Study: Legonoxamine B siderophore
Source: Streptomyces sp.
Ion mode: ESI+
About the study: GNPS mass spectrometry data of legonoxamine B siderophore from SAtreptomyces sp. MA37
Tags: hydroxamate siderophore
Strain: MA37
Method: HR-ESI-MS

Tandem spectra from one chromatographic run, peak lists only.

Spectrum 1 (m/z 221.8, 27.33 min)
56.5 3 | 73.6 17 | 80.8 3 | 83.0 7 | 87.5 5
87.5 4 | 87.5 10 | 87.5 5 | 89.9 3 | 103.9 3
184.1 3 | 196.7 11 | 196.8 8 | 196.8 3 | 196.8 35
196.9 6 | 196.9 10 | 202.2 14 | 202.3 59 | 202.4 15
221.8 3 | 221.8 100

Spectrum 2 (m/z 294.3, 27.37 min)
73.6 10 | 83.0 6 | 87.5 6 | 87.5 10 | 87.5 5
89.9 3 | 90.2 2 | 115.1 3 | 183.9 3 | 196.7 12
196.8 33 | 196.9 10 | 202.3 57 | 202.4 15 | 221.9 100
225.1 3 | 249.7 2 | 257.9 2 | 260.1 2 | 294.3 36

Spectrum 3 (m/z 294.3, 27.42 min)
73.6 17 | 83.0 6 | 87.5 4 | 87.5 9 | 87.5 3
87.5 5 | 93.1 2 | 116.3 3 | 196.7 3 | 196.7 3
196.7 11 | 196.8 7 | 196.8 35 | 196.8 3 | 196.9 4
196.9 12 | 197.0 3 | 202.2 14 | 202.3 58 | 202.4 15
221.9 100 | 294.3 49

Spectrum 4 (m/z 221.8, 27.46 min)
59.9 3 | 64.7 3 | 73.6 10 | 77.2 2 | 83.0 7
87.5 5 | 87.5 10 | 89.9 3 | 90.2 3 | 99.1 2
113.1 2 | 116.0 2 | 141.0 2 | 184.1 3 | 193.7 3
194.9 2 | 196.7 10 | 196.8 36 | 196.9 11 | 198.3 2
202.3 59 | 221.8 100

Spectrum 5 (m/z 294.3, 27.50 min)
73.6 9 | 73.6 13 | 83.0 6 | 87.5 5 | 87.5 9
87.5 5 | 184.1 5 | 196.7 3 | 196.7 10 | 196.8 7
196.8 34 | 196.9 4 | 196.9 10 | 202.2 16 | 202.3 57
202.4 14 | 221.8 6 | 221.8 100 | 224.0 3 | 257.4 3
294.3 13 | 294.3 45

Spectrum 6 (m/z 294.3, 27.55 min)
73.0 2 | 83.0 6 | 84.4 2 | 87.5 4 | 87.5 10
89.9 3 | 126.1 3 | 184.0 4 | 196.7 11 | 196.8 34
196.9 11 | 202.3 56 | 221.9 100 | 275.4 2 | 294.3 47

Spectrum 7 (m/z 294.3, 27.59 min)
73.6 14 | 83.0 7 | 87.5 3 | 87.5 9 | 87.5 4
89.9 3 | 90.2 3 | 90.2 3 | 141.0 3 | 184.1 4
196.7 11 | 196.8 9 | 196.8 33 | 196.9 6 | 196.9 8
196.9 3 | 202.2 14 | 202.3 57 | 202.4 16 | 206.7 3
221.9 100 | 294.3 46

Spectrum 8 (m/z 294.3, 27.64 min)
76.5 3 | 83.0 6 | 87.5 4 | 87.5 10 | 87.5 4
89.9 3 | 110.2 3 | 183.9 3 | 184.1 2 | 196.7 11
196.8 6 | 196.8 34 | 196.8 4 | 196.9 4 | 196.9 11
202.2 3 | 202.2 14 | 202.3 56 | 202.4 15 | 221.9 100
294.2 13 | 294.3 44

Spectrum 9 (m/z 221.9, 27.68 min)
52.0 2 | 67.4 3 | 73.6 11 | 83.0 7 | 87.5 9
89.9 3 | 98.9 2 | 109.5 3 | 126.7 3 | 146.6 3
183.4 3 | 184.0 3 | 196.7 12 | 196.8 33 | 196.9 12
202.2 16 | 202.3 56 | 202.4 13 | 221.9 100

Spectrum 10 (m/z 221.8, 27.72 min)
73.6 15 | 83.0 5 | 87.5 11 | 87.9 3 | 89.9 3
96.0 2 | 99.4 2 | 112.8 3 | 128.4 2 | 150.8 2
184.1 3 | 196.7 10 | 196.8 35 | 196.9 10 | 202.2 14
202.3 56 | 221.8 100

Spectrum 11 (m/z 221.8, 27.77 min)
70.5 2 | 73.6 15 | 83.0 5 | 87.5 11 | 89.9 4
99.3 2 | 131.0 2 | 183.5 2 | 184.1 3 | 196.7 3
196.7 10 | 196.8 34 | 202.3 57 | 211.6 2 | 214.8 3
221.8 100

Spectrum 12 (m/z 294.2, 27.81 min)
83.0 7 | 87.5 5 | 87.5 3 | 87.5 11 | 87.5 4
159.3 3 | 184.2 3 | 196.7 3 | 196.7 11 | 196.8 6
196.8 34 | 196.8 4 | 196.9 6 | 196.9 10 | 196.9 3
197.0 3 | 202.2 16 | 202.3 57 | 202.4 14 | 221.9 100
294.2 41 | 294.5 3

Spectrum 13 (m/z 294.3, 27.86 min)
73.6 16 | 78.1 3 | 83.0 6 | 87.5 4 | 87.5 9
89.9 3 | 104.9 3 | 115.8 2 | 142.8 3 | 153.0 2
183.7 3 | 184.1 3 | 196.7 11 | 196.8 34 | 196.9 11
202.2 16 | 202.3 58 | 202.4 16 | 206.4 3 | 215.8 2
221.8 100 | 294.3 47

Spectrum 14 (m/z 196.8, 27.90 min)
55.5 50 | 56.0 7 | 58.6 7 | 72.0 7 | 72.5 7
73.6 45 | 83.0 17 | 87.5 28 | 87.5 12 | 89.9 10
141.0 7 | 144.4 8 | 160.7 7 | 190.2 7 | 196.7 38
196.8 100 | 196.9 33

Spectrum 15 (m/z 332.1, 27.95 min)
83.0 5 | 87.4 4 | 87.5 3 | 87.5 9 | 87.5 5
89.9 3 | 184.1 3 | 196.7 12 | 196.8 9 | 196.8 34
196.8 5 | 196.9 5 | 196.9 12 | 202.2 16 | 202.3 57
202.4 15 | 221.8 100 | 221.9 4 | 294.2 7 | 294.3 50
313.2 5 | 332.1 16

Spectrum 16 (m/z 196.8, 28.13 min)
50.8 7 | 55.5 56 | 65.2 7 | 73.6 52 | 73.6 12
83.0 22 | 87.5 14 | 87.5 7 | 87.5 26 | 87.5 17
89.9 8 | 90.1 7 | 90.2 9 | 93.3 7 | 96.1 8
184.1 10 | 196.7 32 | 196.8 27 | 196.8 100 | 196.9 12
196.9 36 | 197.0 11

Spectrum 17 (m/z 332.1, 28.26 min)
83.0 6 | 87.5 5 | 87.5 10 | 87.5 3 | 89.9 3
184.0 3 | 184.1 4 | 196.7 11 | 196.8 7 | 196.8 34
196.9 6 | 196.9 10 | 202.2 15 | 202.3 57 | 202.4 15
221.8 100 | 294.2 3 | 294.3 5 | 294.3 47 | 295.8 3
313.2 3 | 332.1 17

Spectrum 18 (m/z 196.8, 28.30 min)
55.5 52 | 63.4 7 | 64.2 7 | 73.6 13 | 73.6 44
80.1 7 | 83.0 17 | 87.5 27 | 89.9 11 | 105.0 7
116.8 7 | 168.7 9 | 177.2 7 | 184.1 10 | 196.7 9
196.7 32 | 196.8 100 | 196.9 31

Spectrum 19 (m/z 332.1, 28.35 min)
87.5 10 | 87.5 5 | 132.0 2 | 140.9 3 | 150.1 2
161.1 2 | 167.7 2 | 178.9 2 | 183.3 3 | 184.1 3
187.4 2 | 196.7 10 | 196.8 35 | 196.9 9 | 199.4 3
202.3 58 | 221.9 100 | 294.2 3 | 294.3 44 | 302.7 2
332.1 17

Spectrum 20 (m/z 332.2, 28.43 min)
87.4 2 | 87.5 3 | 87.5 10 | 87.5 6 | 89.9 2
183.9 3 | 184.1 2 | 196.7 11 | 196.8 8 | 196.8 34
196.9 6 | 196.9 10 | 202.0 3 | 202.2 15 | 202.3 57
202.4 15 | 221.8 100 | 294.2 4 | 294.2 9 | 294.3 43
294.3 11 | 332.1 16

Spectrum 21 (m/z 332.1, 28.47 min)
83.0 8 | 87.5 6 | 87.5 9 | 87.5 5 | 89.9 3
90.2 3 | 111.6 3 | 196.7 11 | 196.8 8 | 196.8 3
196.8 34 | 196.9 4 | 196.9 11 | 202.2 16 | 202.3 58
202.4 15 | 221.9 100 | 294.2 5 | 294.3 46 | 294.3 9
313.2 3 | 332.1 18

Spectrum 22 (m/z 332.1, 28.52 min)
83.0 6 | 87.5 10 | 87.5 5 | 89.9 3 | 138.8 2
141.0 3 | 181.7 3 | 183.5 3 | 184.0 3 | 196.7 11
196.8 35 | 196.9 10 | 202.3 58 | 202.4 14 | 206.3 3
221.8 3 | 221.8 100 | 258.0 3 | 277.4 2 | 294.3 49
313.2 4 | 332.1 17

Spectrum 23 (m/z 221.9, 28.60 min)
57.0 2 | 61.2 2 | 70.1 2 | 73.6 14 | 74.5 3
83.0 6 | 87.5 10 | 87.5 4 | 89.8 3 | 100.0 2
141.9 2 | 153.0 2 | 157.0 2 | 162.0 2 | 183.9 3
196.7 3 | 196.7 11 | 196.8 34 | 196.9 10 | 202.3 57
221.9 100

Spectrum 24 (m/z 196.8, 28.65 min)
55.5 48 | 73.2 7 | 73.6 47 | 83.0 21 | 87.5 18
87.5 30 | 87.5 14 | 89.9 8 | 99.5 8 | 138.7 7
154.7 8 | 184.1 10 | 196.7 34 | 196.8 100 | 196.9 32

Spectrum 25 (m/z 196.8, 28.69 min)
55.5 54 | 73.6 12 | 73.6 47 | 73.6 13 | 83.0 16
84.5 8 | 87.4 8 | 87.5 14 | 87.5 26 | 87.5 15
89.9 12 | 93.3 9 | 121.7 9 | 142.8 8 | 183.9 8
196.7 7 | 196.7 33 | 196.8 23 | 196.8 100 | 196.9 12
196.9 29 | 197.0 10

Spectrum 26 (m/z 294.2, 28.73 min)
83.0 4 | 83.5 2 | 84.5 3 | 87.5 4 | 87.5 11
87.5 4 | 89.9 4 | 96.8 2 | 179.9 2 | 184.1 4
196.7 10 | 196.8 34 | 196.9 11 | 202.3 58 | 202.7 3
221.8 100 | 294.3 45

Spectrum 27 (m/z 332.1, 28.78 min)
83.0 7 | 87.5 4 | 87.5 10 | 87.5 5 | 196.7 10
196.8 8 | 196.8 34 | 196.8 4 | 196.9 7 | 196.9 12
196.9 3 | 202.2 16 | 202.3 57 | 202.4 15 | 221.8 7
221.8 100 | 294.2 8 | 294.3 45 | 294.3 15 | 294.3 4
313.2 4 | 332.1 17

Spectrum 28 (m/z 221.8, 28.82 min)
51.0 2 | 72.1 2 | 73.6 14 | 83.0 7 | 87.5 9
87.5 4 | 89.9 3 | 92.4 3 | 99.9 2 | 107.1 2
118.7 2 | 167.8 2 | 183.7 3 | 184.1 4 | 196.7 11
196.8 33 | 196.9 11 | 201.0 2 | 202.2 15 | 202.3 57
203.2 2 | 221.8 100

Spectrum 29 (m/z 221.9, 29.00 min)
73.6 12 | 73.6 6 | 73.6 5 | 83.0 6 | 87.5 4
87.5 11 | 87.5 5 | 89.9 3 | 89.9 4 | 103.0 3
183.9 4 | 196.7 11 | 196.8 6 | 196.8 4 | 196.8 34
196.9 4 | 196.9 11 | 202.2 16 | 202.3 58 | 202.4 17
221.8 100 | 221.9 2

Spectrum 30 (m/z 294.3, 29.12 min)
73.6 14 | 83.0 6 | 87.5 5 | 87.5 10 | 87.5 4
89.9 3 | 159.1 3 | 184.0 4 | 184.1 3 | 196.7 9
196.8 6 | 196.8 34 | 196.9 3 | 196.9 3 | 196.9 11
202.2 16 | 202.3 58 | 202.4 15 | 221.8 3 | 221.9 100
294.3 48 | 294.3 3

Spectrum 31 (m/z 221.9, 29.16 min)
65.4 3 | 73.6 16 | 76.0 2 | 83.0 6 | 87.5 5
87.5 10 | 89.9 3 | 90.2 2 | 116.2 2 | 125.3 3
130.2 2 | 131.2 2 | 137.7 2 | 184.1 4 | 196.7 12
196.8 33 | 196.9 10 | 202.3 57 | 221.9 100

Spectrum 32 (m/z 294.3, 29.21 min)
73.6 15 | 75.3 2 | 83.0 6 | 87.5 8 | 89.9 3
184.1 4 | 196.7 10 | 196.8 35 | 196.9 12 | 202.3 56
221.8 100 | 294.3 47

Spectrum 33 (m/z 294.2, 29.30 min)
76.8 3 | 83.0 7 | 87.5 5 | 87.5 4 | 87.5 10
87.5 5 | 89.9 3 | 109.7 3 | 132.5 3 | 154.0 3
184.1 3 | 196.7 11 | 196.8 7 | 196.8 35 | 196.9 5
196.9 11 | 202.2 14 | 202.3 59 | 202.4 14 | 221.8 100
294.2 13 | 294.2 46

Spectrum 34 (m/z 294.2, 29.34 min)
73.6 15 | 83.0 8 | 87.5 5 | 87.5 10 | 87.5 4
184.1 3 | 196.7 11 | 196.8 8 | 196.8 33 | 196.8 4
196.9 5 | 196.9 10 | 202.2 16 | 202.3 57 | 202.3 3
202.4 17 | 221.8 3 | 221.9 100 | 221.9 3 | 294.2 5
294.2 48 | 294.3 7

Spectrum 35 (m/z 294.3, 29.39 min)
73.6 18 | 83.0 7 | 87.5 4 | 87.5 9 | 87.5 5
89.9 3 | 115.6 2 | 161.0 2 | 184.1 4 | 193.9 3
196.2 2 | 196.7 12 | 196.8 34 | 196.9 12 | 202.2 14
202.3 57 | 221.9 100 | 247.5 2 | 287.8 2 | 289.8 2
294.3 50 | 294.3 3

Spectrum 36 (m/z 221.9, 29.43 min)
57.9 2 | 67.6 3 | 72.5 2 | 73.6 12 | 83.0 6
87.5 9 | 108.9 3 | 114.0 2 | 117.3 2 | 122.4 2
124.0 2 | 125.4 2 | 143.2 2 | 196.7 10 | 196.8 34
196.9 10 | 202.3 56 | 221.9 100

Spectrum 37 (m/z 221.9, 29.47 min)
73.6 16 | 78.9 2 | 83.0 5 | 87.5 11 | 87.5 4
89.7 3 | 91.5 2 | 133.6 3 | 140.9 3 | 182.1 2
182.7 2 | 183.4 3 | 184.1 3 | 196.7 11 | 196.8 34
196.9 10 | 202.3 58 | 202.4 14 | 221.9 100

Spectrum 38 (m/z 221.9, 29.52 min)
73.6 8 | 73.6 9 | 83.0 6 | 87.5 4 | 87.5 10
87.5 2 | 89.9 3 | 172.8 2 | 184.1 4 | 196.7 3
196.7 12 | 196.8 6 | 196.8 35 | 196.8 5 | 196.9 5
196.9 11 | 196.9 3 | 197.0 3 | 202.2 15 | 202.3 58
202.4 16 | 221.9 100

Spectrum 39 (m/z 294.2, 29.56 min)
73.6 13 | 83.0 5 | 87.5 5 | 87.5 10 | 87.5 6
89.9 3 | 90.6 2 | 111.2 2 | 127.8 3 | 128.3 2
136.8 2 | 166.9 3 | 184.1 3 | 194.7 2 | 196.7 10
196.8 33 | 196.9 10 | 202.3 57 | 221.9 100 | 235.4 3
294.3 47

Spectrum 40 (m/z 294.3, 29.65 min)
73.6 15 | 83.0 6 | 87.5 5 | 87.5 9 | 87.5 5
184.1 4 | 196.7 12 | 196.8 7 | 196.8 34 | 196.8 4
196.9 4 | 196.9 10 | 197.0 3 | 202.2 16 | 202.3 57
202.4 15 | 202.5 3 | 221.8 4 | 221.9 100 | 221.9 4
294.3 47 | 294.3 3

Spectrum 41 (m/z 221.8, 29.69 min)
61.8 2 | 73.6 10 | 73.6 8 | 73.6 5 | 81.5 3
83.0 6 | 87.5 4 | 87.5 10 | 87.5 3 | 87.5 5
144.5 2 | 184.1 3 | 196.7 9 | 196.8 8 | 196.8 35
196.8 3 | 196.9 5 | 196.9 10 | 202.2 15 | 202.3 57
202.4 17 | 221.8 100

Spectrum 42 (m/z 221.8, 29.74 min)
73.6 3 | 73.6 4 | 73.6 13 | 83.0 6 | 87.5 6
87.5 10 | 87.5 5 | 183.4 4 | 196.7 11 | 196.8 5
196.8 3 | 196.8 34 | 196.9 5 | 196.9 11 | 202.0 2
202.2 15 | 202.3 57 | 202.4 15 | 205.5 3 | 220.3 2
221.8 100 | 221.9 3

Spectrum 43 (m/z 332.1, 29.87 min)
83.0 6 | 87.4 3 | 87.5 5 | 87.5 9 | 87.5 5
106.0 3 | 183.4 3 | 184.1 5 | 196.7 11 | 196.8 7
196.8 33 | 196.9 6 | 196.9 10 | 202.2 15 | 202.3 4
202.3 57 | 202.4 3 | 202.4 15 | 221.9 100 | 294.3 5
294.3 49 | 332.1 18

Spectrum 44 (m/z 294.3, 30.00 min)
83.0 6 | 87.5 9 | 87.5 4 | 95.5 2 | 137.9 2
184.1 2 | 196.7 12 | 196.8 35 | 196.9 11 | 197.0 3
202.3 58 | 210.6 3 | 221.9 100 | 278.5 2 | 294.3 43

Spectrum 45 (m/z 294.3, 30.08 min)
73.6 13 | 83.0 5 | 87.5 5 | 87.5 5 | 87.5 9
87.5 4 | 89.9 3 | 183.7 3 | 184.2 3 | 196.7 3
196.7 10 | 196.8 8 | 196.8 35 | 196.9 7 | 196.9 10
202.2 16 | 202.3 59 | 202.4 15 | 221.8 4 | 221.8 7
221.8 100 | 294.3 46

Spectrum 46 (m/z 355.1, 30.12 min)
87.5 10 | 87.5 5 | 184.1 3 | 184.2 3 | 196.7 10
196.8 7 | 196.8 34 | 196.9 5 | 196.9 10 | 202.2 17
202.3 59 | 202.4 15 | 221.8 4 | 221.8 100 | 221.9 4
267.0 81 | 268.0 8 | 269.0 7 | 285.0 20 | 294.3 40
313.2 3 | 332.1 17

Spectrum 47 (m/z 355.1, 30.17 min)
87.5 4 | 87.5 9 | 87.5 5 | 184.1 3 | 196.7 10
196.8 6 | 196.8 4 | 196.8 33 | 196.8 3 | 196.9 11
202.2 15 | 202.3 55 | 202.4 15 | 221.8 6 | 221.8 96
221.9 8 | 267.0 100 | 268.0 11 | 269.0 10 | 285.0 26
294.3 47 | 332.1 16

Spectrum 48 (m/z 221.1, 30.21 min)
66.7 4 | 73.0 10 | 73.6 30 | 83.0 11 | 87.4 7
87.5 17 | 87.5 10 | 90.4 4 | 191.3 4 | 196.7 5
196.7 17 | 196.8 12 | 196.8 5 | 196.8 58 | 196.9 10
196.9 16 | 202.0 6 | 202.2 26 | 202.3 6 | 202.3 100
202.3 7 | 202.4 24

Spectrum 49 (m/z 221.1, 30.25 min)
73.0 7 | 73.6 7 | 73.6 26 | 83.0 9 | 87.4 9
87.5 7 | 87.5 5 | 87.5 16 | 87.5 9 | 89.9 6
90.0 4 | 122.2 4 | 139.3 5 | 196.7 18 | 196.8 10
196.8 59 | 196.9 8 | 196.9 21 | 202.2 25 | 202.3 100
202.4 27 | 209.8 4

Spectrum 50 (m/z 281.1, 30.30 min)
73.6 16 | 83.0 7 | 87.5 5 | 87.5 3 | 87.5 10
87.5 3 | 89.9 3 | 184.2 4 | 196.7 11 | 196.8 7
196.8 34 | 196.8 4 | 196.9 5 | 196.9 9 | 202.2 17
202.3 4 | 202.3 57 | 202.4 16 | 202.5 3 | 221.8 100
249.0 11 | 267.0 3

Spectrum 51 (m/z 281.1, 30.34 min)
73.6 4 | 73.6 15 | 83.0 6 | 87.5 5 | 87.5 10
87.5 6 | 89.9 3 | 184.1 4 | 196.7 10 | 196.8 6
196.8 35 | 196.9 4 | 196.9 12 | 202.2 3 | 202.2 15
202.3 58 | 202.4 14 | 221.8 3 | 221.9 100 | 221.9 4
249.0 15 | 281.0 5

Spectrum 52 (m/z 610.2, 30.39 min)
184.2 4 | 196.7 9 | 196.8 8 | 196.8 33 | 196.9 5
196.9 11 | 202.2 16 | 202.3 58 | 202.4 14 | 202.5 4
221.9 100 | 221.9 4 | 294.2 44 | 294.3 7 | 332.1 17
355.1 25 | 360.8 3 | 362.1 4 | 561.9 4 | 562.3 4
563.5 3 | 563.9 6

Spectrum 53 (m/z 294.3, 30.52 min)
73.6 16 | 83.0 6 | 87.4 5 | 87.5 3 | 87.5 9
87.5 3 | 87.5 4 | 89.9 3 | 116.7 3 | 135.8 3
184.2 6 | 185.0 3 | 196.7 11 | 196.8 9 | 196.8 34
196.9 11 | 202.2 14 | 202.3 59 | 202.4 14 | 221.9 100
221.9 4 | 294.3 48

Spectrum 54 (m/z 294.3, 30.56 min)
73.6 16 | 74.0 2 | 83.0 6 | 87.5 9 | 87.5 3
89.9 2 | 119.9 2 | 131.0 2 | 165.8 2 | 184.2 3
196.7 10 | 196.8 35 | 196.9 10 | 202.3 57 | 202.4 15
221.9 100 | 294.3 47

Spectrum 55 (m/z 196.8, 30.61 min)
55.5 47 | 73.6 9 | 73.6 31 | 73.6 23 | 83.0 13
87.4 16 | 87.5 26 | 87.5 9 | 87.5 12 | 89.9 9
90.1 8 | 90.2 9 | 95.8 7 | 137.5 7 | 170.1 7
184.1 7 | 184.1 11 | 196.7 30 | 196.8 17 | 196.8 100
196.9 10 | 196.9 28

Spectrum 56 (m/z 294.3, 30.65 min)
73.6 16 | 83.0 6 | 87.4 4 | 87.5 10 | 87.5 6
184.2 3 | 192.5 3 | 196.7 10 | 196.8 7 | 196.8 4
196.8 34 | 196.9 5 | 196.9 10 | 202.2 17 | 202.3 57
202.4 15 | 221.8 100 | 225.0 3 | 250.6 3 | 250.7 3
294.3 4 | 294.3 49

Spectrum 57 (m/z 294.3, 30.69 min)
83.0 6 | 87.4 5 | 87.5 3 | 87.5 11 | 87.5 5
89.9 3 | 90.3 3 | 136.2 3 | 184.1 3 | 184.2 3
196.7 10 | 196.8 8 | 196.8 34 | 196.9 6 | 196.9 11
196.9 3 | 202.2 14 | 202.3 59 | 202.4 16 | 221.9 100
294.3 39 | 294.3 19

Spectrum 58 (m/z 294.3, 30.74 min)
73.6 10 | 73.6 11 | 83.0 7 | 87.5 5 | 87.5 9
87.5 5 | 184.2 3 | 196.7 11 | 196.8 7 | 196.8 36
196.9 4 | 196.9 4 | 196.9 12 | 196.9 3 | 202.2 16
202.3 56 | 202.4 16 | 202.5 4 | 221.8 100 | 221.9 6
294.3 39 | 294.3 21

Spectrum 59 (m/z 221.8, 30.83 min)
64.9 2 | 73.6 15 | 83.0 5 | 87.4 5 | 87.5 10
87.5 5 | 142.5 2 | 167.8 2 | 175.3 2 | 184.1 4
184.2 3 | 196.7 10 | 196.8 8 | 196.8 33 | 196.9 6
196.9 12 | 202.2 13 | 202.3 57 | 202.4 16 | 202.5 3
221.8 100 | 221.9 2

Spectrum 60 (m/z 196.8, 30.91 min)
55.5 48 | 56.3 6 | 60.1 7 | 67.2 7 | 73.6 40
73.6 18 | 73.6 8 | 75.6 7 | 83.0 18 | 87.4 18
87.5 31 | 87.5 14 | 153.0 7 | 184.1 7 | 192.9 7
196.7 35 | 196.8 23 | 196.8 100 | 196.9 16 | 196.9 30
196.9 7 | 197.0 8
